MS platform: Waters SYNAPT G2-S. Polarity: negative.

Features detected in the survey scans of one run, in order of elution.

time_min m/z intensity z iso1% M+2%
1.35 169.014 9.1e2 - - -
1.35 135.030 9.0e2 - - -
1.35 422.070 5.3e2 - - -
1.35 202.966 3.8e2 - - -
1.37 108.045 5.2e3 - - -
1.37 470.090 4.4e3 1 28 -
1.37 141.019 3.3e3 - - -
1.37 402.070 1.0e3 - - -
1.37 681.096 7.2e2 - - -
1.37 659.100 5.8e2 - - -
1.37 273.059 5.3e2 - - -
1.37 243.050 4.3e2 - - -
1.39 512.064 2.3e3 - - -
1.39 324.930 1.2e3 - - -
1.39 280.085 7.4e2 - - -
1.39 114.092 6.2e2 - - -
1.39 475.109 5.0e2 - - -
1.39 234.006 3.4e2 - - -
1.40 230.012 3.1e3 - - -
1.40 547.033 2.9e3 - - -
1.40 193.035 1.7e3 - - -
1.40 213.088 1.5e3 - - -
1.40 155.035 1.4e3 - - -
1.40 379.032 1.4e3 - - -
1.40 439.013 1.3e3 - - -
1.40 281.088 1.3e3 - - -
1.40 331.065 1.0e3 - - -
1.40 301.055 1.0e3 - - -
1.40 238.083 9.8e2 - - -
1.40 454.987 9.7e2 - - -
1.40 677.091 9.7e2 - - -
1.40 394.076 9.2e2 - - -
1.40 402.049 8.7e2 - - -
1.40 291.017 7.0e2 - - -
1.40 192.033 6.7e2 - - -
1.40 231.098 5.8e2 - - -
1.40 150.056 5.4e2 - - -
1.42 144.066 4.2e3 - - -
1.42 535.165 3.0e3 - - -
1.42 299.070 2.4e3 - - -
1.42 301.103 2.0e3 - - -
1.42 663.126 1.9e3 - - -
1.42 351.037 1.8e3 - - -
1.42 202.017 1.7e3 - - -
1.42 338.050 1.3e3 1 32 -
1.42 323.097 1.1e3 - - -
1.42 145.050 9.4e2 - - -
1.42 432.122 8.7e2 - - -
1.42 269.124 8.4e2 - - -
1.42 100.076 6.6e2 - - -
1.42 253.079 4.0e2 - - -
1.42 209.030 3.4e2 - - -
1.44 278.069 1.7e3 - - -
1.44 652.077 1.3e3 - - -
1.44 157.014 1.1e3 - - -
1.44 267.065 9.7e2 - - -
1.44 469.542 8.7e2 - - -
1.44 335.054 7.8e2 - - -
1.44 367.030 7.5e2 - - -
1.44 249.061 6.1e2 - - -
1.44 283.091 4.4e2 - - -
1.44 530.090 3.8e2 - - -
1.44 163.027 3.7e2 - - -
1.45 170.046 3.3e3 - - -
1.45 250.038 2.3e3 - - -
1.45 334.113 2.2e3 - - -
1.45 205.072 2.2e3 - - -
1.45 210.038 1.9e3 - - -
1.45 259.093 1.9e3 - - -
1.45 126.056 1.8e3 - - -
1.45 417.009 1.4e3 - - -
1.45 226.012 1.2e3 - - -
1.45 238.075 1.0e3 - - -
1.45 307.102 1.0e3 - - -
1.45 332.088 8.7e2 - - -
1.45 188.056 7.9e2 - - -
1.45 408.092 7.5e2 - - -
1.45 325.083 7.0e2 - - -
1.45 417.101 5.7e2 - - -
1.45 188.092 4.6e2 - - -
1.45 365.103 3.2e2 - - -
1.47 296.080 4.4e3 - - -
1.47 290.087 3.8e3 - - -
1.47 344.097 3.2e3 - - -
1.47 241.082 2.8e3 - - -
1.47 232.028 2.4e3 - - -
1.47 286.093 1.7e3 - - -
1.47 172.098 1.7e3 - - -
1.47 313.055 1.5e3 - - -
1.47 398.144 1.4e3 - - -
1.47 327.129 1.3e3 - - -
1.47 219.992 1.2e3 - - -
1.47 300.075 6.9e2 - - -
1.47 140.035 5.1e2 - - -
1.47 197.094 4.7e2 - - -
1.47 270.991 3.3e2 - - -
1.50 440.081 2.6e3 - - -
1.50 261.054 2.5e3 - - -
1.50 272.991 2.1e3 - - -
1.50 245.060 1.7e3 - - -
1.50 227.067 1.6e3 - - -
1.50 387.091 1.6e3 - - -
1.50 183.077 1.5e3 - - -
1.50 271.990 1.5e3 - - -
1.50 209.056 1.1e3 - - -
1.50 427.054 9.1e2 - - -
1.50 302.087 5.8e2 - - -
1.50 123.045 4.2e2 - - -
1.50 253.048 4.0e2 - - -
1.52 241.046 3.0e3 - - -
1.52 266.095 6.4e2 - - -
1.52 382.115 4.3e2 - - -
1.52 274.986 4.2e2 - - -
1.53 490.110 5.0e3 - - -
1.53 213.088 4.2e3 - - -
1.53 120.012 4.1e3 - - -
1.53 135.045 2.7e3 - - -
1.53 262.000 1.7e3 - - -
1.53 397.006 1.6e3 - - -
1.53 224.963 1.3e3 - - -
1.53 200.986 1.2e3 - - -
1.53 208.989 7.8e2 - - -
1.53 230.997 5.9e2 - - -
1.53 540.967 5.0e2 - - -
1.53 107.050 3.8e2 - - -
1.53 341.087 3.6e2 - - -
1.55 203.997 4.9e3 - - -
1.55 297.118 3.4e3 - - -
1.55 454.190 2.1e3 1 22 -
1.55 227.055 2.0e3 - - -
1.55 171.066 1.6e3 - - -
1.55 266.033 1.6e3 - - -
1.55 251.113 1.6e3 - - -
1.55 269.077 1.4e3 - - -
1.55 186.077 1.1e3 - - -
1.55 275.022 7.7e2 - - -
1.55 300.120 7.4e2 - - -
1.55 598.243 7.2e2 - - -
1.55 634.068 6.5e2 - - -
1.55 307.050 6.4e2 - - -
1.55 203.055 5.5e2 - - -
1.55 561.094 5.4e2 - - -
1.57 481.054 1.6e3 - - -
1.57 172.061 1.6e3 - - -
1.57 192.981 1.5e3 - - -
1.57 230.013 1.2e3 - - -
1.57 331.097 9.4e2 - - -
1.57 145.050 9.3e2 - - -
1.57 240.017 4.4e2 - - -
1.57 274.128 4.1e2 - - -
1.57 552.160 3.9e2 - - -
1.57 259.039 3.7e2 - - -
1.59 220.976 5.0e3 - - -
1.59 238.021 4.1e3 - - -
1.59 435.075 2.5e3 - - -
1.59 301.055 2.1e3 - - -
1.59 273.061 1.5e3 - - -
1.59 283.041 1.4e3 - - -
1.59 293.033 1.4e3 - - -
1.59 243.050 1.3e3 - - -
1.59 287.040 9.8e2 - - -
1.59 177.009 8.1e2 - - -
1.59 757.240 7.8e2 - - -
1.59 473.115 7.8e2 - - -
1.59 141.019 7.5e2 - - -
1.59 290.032 5.8e2 - - -
1.59 310.120 5.7e2 - - -
1.60 160.061 3.1e3 - - -
1.60 184.061 2.7e3 - - -
1.60 574.090 2.6e3 - - -
1.60 158.082 2.4e3 - - -
1.60 359.061 1.9e3 - - -
1.60 356.061 1.1e3 - - -
1.60 458.028 6.7e2 - - -
1.62 265.092 5.4e3 - - -
1.62 244.082 3.8e3 - - -
1.62 178.052 1.4e3 - - -
1.62 307.989 1.2e3 - - -
1.62 215.998 9.7e2 - - -
1.62 323.097 9.3e2 - - -
1.62 539.071 8.0e2 - - -
1.64 267.073 5.1e3 - - -
1.64 211.072 2.4e3 - - -
1.64 232.082 2.2e3 - - -
1.64 320.091 2.1e3 - - -
1.64 160.040 2.0e3 - - -
1.64 360.092 1.8e3 - - -
1.64 410.067 1.1e3 - - -
1.64 245.022 1.1e3 - - -
1.64 629.137 6.6e2 - - -
1.64 306.118 5.8e2 - - -
1.64 191.092 5.7e2 - - -
1.65 253.082 5.6e3 - - -
1.65 250.075 4.4e3 - - -
1.65 191.002 4.3e3 - - -
1.65 143.035 3.0e3 - - -
1.65 642.125 2.6e3 - - -
1.65 220.993 2.4e3 - - -
1.65 335.097 2.3e3 - - -
1.65 121.030 1.9e3 - - -
1.65 120.012 1.7e3 - - -
1.65 245.061 1.6e3 - - -
1.65 382.116 1.5e3 - - -
1.65 505.079 1.1e3 - - -
1.65 653.151 8.9e2 - - -
1.65 328.110 8.2e2 - - -
1.65 303.072 5.7e2 - - -
1.65 424.046 5.7e2 - - -
1.65 317.086 5.3e2 - - -
1.65 163.041 5.0e2 - - -
1.65 371.098 4.7e2 - - -
1.68 273.061 4.8e3 - - -
1.68 281.124 3.8e3 - - -
1.68 213.040 2.5e3 - - -
1.68 429.150 2.4e3 - - -
1.68 353.107 2.2e3 - - -
1.68 470.091 2.2e3 - - -
1.68 582.249 1.9e3 - - -
1.68 351.058 1.7e3 - - -
1.68 200.057 1.6e3 - - -
1.68 369.041 1.3e3 - - -
1.68 145.014 1.0e3 - - -
1.68 219.051 9.2e2 - - -
1.68 385.116 8.9e2 - - -
1.68 156.067 8.6e2 - - -
1.68 201.041 7.7e2 - - -
1.68 239.997 6.7e2 - - -
1.68 393.095 6.5e2 - - -
1.68 285.108 5.9e2 - - -
1.68 333.078 5.3e2 - - -
1.70 338.088 5.5e3 - - -
1.70 148.040 5.0e3 - - -
1.70 288.017 4.7e3 - - -
1.70 115.040 2.8e3 - - -
1.70 321.027 2.2e3 - - -
1.70 248.970 1.9e3 - - -
1.70 257.077 1.7e3 - - -
1.70 239.057 1.2e3 - - -
1.70 101.061 1.2e3 - - -
1.70 418.126 1.1e3 - - -
1.70 169.014 1.1e3 - - -
1.70 405.138 7.7e2 - - -
1.70 425.031 7.1e2 - - -
1.70 149.025 5.9e2 - - -
1.70 274.092 5.6e2 - - -
1.70 305.086 4.5e2 - - -
1.72 243.992 5.3e3 - - -
1.72 291.017 4.8e3 - - -
1.72 342.081 4.6e3 - - -
1.72 214.072 4.0e3 - - -
1.72 293.086 3.9e3 - - -
1.72 415.086 3.0e3 1 26 -
1.72 283.042 2.7e3 - - -
1.72 243.134 2.3e3 - - -
1.72 129.055 2.2e3 - - -
1.72 375.087 1.4e3 - - -
1.72 380.097 1.1e3 - - -
1.72 248.060 9.8e2 - - -
1.72 166.050 8.5e2 - - -
1.72 233.102 7.1e2 - - -
1.72 405.102 6.8e2 - - -
1.72 226.071 4.1e2 - - -
1.73 142.051 5.6e3 - - -
1.73 352.111 3.9e3 - - -
1.73 252.087 3.9e3 - - -
1.73 339.072 3.1e3 - - -
1.73 173.009 3.1e3 - - -
1.73 246.007 2.7e3 - - -
1.73 341.088 2.6e3 - - -
1.73 245.114 2.0e3 - - -
1.73 227.067 1.9e3 - - -
1.73 246.097 1.8e3 - - -
1.73 256.082 1.6e3 - - -
1.73 398.108 1.5e3 - - -
1.73 287.034 1.4e3 - - -
1.73 211.061 1.3e3 - - -
1.73 187.061 1.2e3 - - -
1.73 267.098 1.1e3 - - -
1.73 257.065 1.1e3 - - -
1.73 231.992 1.0e3 - - -
1.73 276.018 8.1e2 - - -
1.73 155.034 5.3e2 - - -
1.75 183.066 4.9e3 - - -
1.75 306.064 4.8e3 - - -
1.75 329.050 4.3e3 - - -
1.75 265.082 4.0e3 - - -
1.75 103.004 3.7e3 - - -
1.75 151.040 3.6e3 - - -
1.75 347.144 2.8e3 - - -
1.75 157.014 2.7e3 - - -
1.75 334.103 2.6e3 - - -
1.75 484.106 2.6e3 - - -
1.75 292.049 2.2e3 - - -
1.75 377.106 2.0e3 - - -
1.75 115.003 1.2e3 - - -
1.75 271.045 1.2e3 - - -
1.75 169.051 9.6e2 - - -
1.75 394.077 9.2e2 - - -
1.75 333.074 6.4e2 - - -
1.75 522.092 6.2e2 - - -
1.77 187.108 5.3e3 - - -
1.77 276.054 4.6e3 - - -
1.77 305.043 4.2e3 - - -
1.77 317.134 3.9e3 - - -
1.77 425.073 3.7e3 - - -
1.77 320.079 3.4e3 - - -
1.77 218.012 3.0e3 - - -
1.77 261.054 2.4e3 - - -
1.77 273.108 2.3e3 - - -
1.77 258.007 2.0e3 - - -
1.77 241.045 1.9e3 - - -
1.77 373.112 1.7e3 - - -
1.77 331.100 1.7e3 - - -
1.77 262.039 1.6e3 - - -
1.77 393.047 1.5e3 - - -
1.77 533.147 1.3e3 - - -
1.79 250.001 4.1e3 - - -
1.79 162.023 4.1e3 - - -
1.79 232.027 3.1e3 - - -
1.79 319.059 3.1e3 - - -
1.79 345.080 2.8e3 - - -
1.79 466.096 2.4e3 - - -
1.79 164.072 2.4e3 - - -
1.79 435.021 1.9e3 - - -
1.79 429.101 1.7e3 - - -
1.79 254.981 1.7e3 - - -
1.79 275.070 1.7e3 - - -
1.79 195.032 1.7e3 - - -
1.79 260.023 1.7e3 - - -
1.79 349.111 1.6e3 - - -
1.79 341.145 1.6e3 - - -
1.79 364.105 1.5e3 - - -
1.79 439.088 1.4e3 - - -
1.79 198.077 1.3e3 - - -
1.79 234.007 1.2e3 - - -
1.79 437.036 1.1e3 - - -
1.79 411.053 7.4e2 - - -
1.79 396.090 6.9e2 - - -
1.79 431.117 6.1e2 - - -
1.80 359.060 4.5e3 - - -
1.80 304.012 4.0e3 - - -
1.80 101.024 3.8e3 - - -
1.80 414.106 3.6e3 - - -
1.80 343.102 3.4e3 - - -
1.80 266.070 3.4e3 - - -
1.80 403.121 3.3e3 - - -
1.80 359.096 3.2e3 - - -
1.80 350.053 2.6e3 - - -
1.80 178.984 2.5e3 - - -
1.80 297.056 2.3e3 - - -
1.80 175.061 2.2e3 - - -
1.80 245.971 1.9e3 - - -
1.80 196.061 1.4e3 - - -
1.80 184.061 1.4e3 - - -
1.80 387.088 1.2e3 - - -
1.80 351.127 1.2e3 - - -
1.80 211.027 1.0e3 - - -
1.80 111.045 1.0e3 - - -
1.80 463.105 9.2e2 - - -
1.80 190.018 9.1e2 - - -
1.80 348.084 8.5e2 - - -
1.82 509.057 3.9e3 - - -
1.82 165.055 2.9e3 - - -
1.82 159.032 2.9e3 - - -
1.82 124.040 2.6e3 - - -
1.82 193.035 2.3e3 - - -
1.82 227.055 2.3e3 - - -
1.82 333.027 2.2e3 - - -
1.82 236.059 2.1e3 - - -
1.82 388.122 2.1e3 - - -
1.82 301.139 1.7e3 - - -
1.82 246.043 1.7e3 - - -
1.82 352.065 9.7e2 - - -
1.82 291.107 9.1e2 - - -
1.82 321.117 8.5e2 - - -
1.82 178.051 6.7e2 - - -
1.84 197.045 5.3e3 - - -
1.84 389.070 4.2e3 - - -
1.84 352.102 3.5e3 - - -
1.84 282.064 3.3e3 - - -
1.84 322.096 3.1e3 - - -
1.84 275.112 2.9e3 - - -
1.84 373.075 2.8e3 - - -
1.84 347.092 2.5e3 - - -
1.84 215.997 2.3e3 - - -
1.84 148.040 2.3e3 - - -
1.84 313.056 2.1e3 - - -
1.84 277.119 2.1e3 - - -
1.84 241.034 1.9e3 - - -
1.84 186.077 1.7e3 - - -
1.84 461.127 1.6e3 - - -
1.84 240.050 1.5e3 - - -
1.84 356.067 1.4e3 - - -
1.84 230.103 8.8e2 - - -
1.87 255.991 5.4e3 - - -
1.87 128.035 4.6e3 - - -
1.87 212.002 4.5e3 - - -
1.87 194.045 3.6e3 - - -
1.87 335.042 2.8e3 - - -
1.87 264.090 2.4e3 - - -
